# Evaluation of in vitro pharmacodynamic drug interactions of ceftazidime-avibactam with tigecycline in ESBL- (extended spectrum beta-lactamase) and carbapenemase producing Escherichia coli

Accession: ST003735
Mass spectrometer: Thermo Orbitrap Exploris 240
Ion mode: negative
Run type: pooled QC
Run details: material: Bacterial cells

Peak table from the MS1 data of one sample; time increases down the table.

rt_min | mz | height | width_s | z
6.25 | 136.8634 | 1.9e5 | 12 | -
6.25 | 312.0470 | 1.3e5 | 14 | -
6.26 | 132.8680 | 6.4e5 | 2 | -
6.26 | 252.0348 | 2.1e5 | 15 | -
6.26 | 293.9174 | 1.3e5 | 11 | -
6.26 | 407.0914 | 8.3e4 | 9 | -
6.26 | 227.9903 | 8.1e4 | 11 | -
6.26 | 325.0909 | 7.9e4 | 9 | -
6.26 | 235.9538 | 7.3e4 | 14 | -
6.27 | 281.0992 | 2.1e6 | 7 | 1
6.27 | 141.0171 | 1.9e6 | 6 | -
6.27 | 148.0440 | 1.1e6 | 11 | 1
6.27 | 289.9216 | 6.8e5 | 11 | 1
6.27 | 236.0608 | 5.4e5 | 16 | 1
6.27 | 153.0544 | 5.0e5 | 11 | -
6.27 | 134.8650 | 3.3e5 | 8 | -
6.27 | 331.1047 | 3.2e5 | 9 | -
6.27 | 153.0607 | 2.0e5 | 12 | 1
6.27 | 347.0788 | 1.8e5 | 9 | -
6.27 | 212.0164 | 1.6e5 | 16 | -
6.27 | 162.9401 | 8.9e4 | 39 | -
6.27 | 255.0093 | 8.6e4 | 16 | -
6.27 | 283.9077 | 8.4e4 | 11 | -
6.28 | 73.0296 | 4.8e5 | 12 | -
6.28 | 254.0802 | 2.4e5 | 7 | -
6.28 | 437.2145 | 1.4e5 | 4 | 1
6.28 | 353.9678 | 1.2e5 | 7 | -
6.28 | 351.9708 | 1.1e5 | 7 | -
6.28 | 105.0510 | 1.1e5 | 11 | -
6.28 | 88.0405 | 1.1e5 | 12 | -
6.28 | 256.0773 | 8.2e4 | 6 | -
6.28 | 355.9656 | 7.7e4 | 6 | -
6.29 | 322.0774 | 8.9e4 | 7 | -
6.32 | 141.0171 | 2.0e6 | 3 | -
6.35 | 176.8263 | 2.6e5 | 11 | -
6.36 | 134.8654 | 2.9e5 | 22 | -
6.38 | 61.0181 | 2.2e6 | 7 | -
6.38 | 156.9910 | 6.0e5 | 8 | -
6.41 | 141.0171 | 2.1e6 | 6 | -
6.41 | 199.8493 | 2.8e5 | 29 | 1
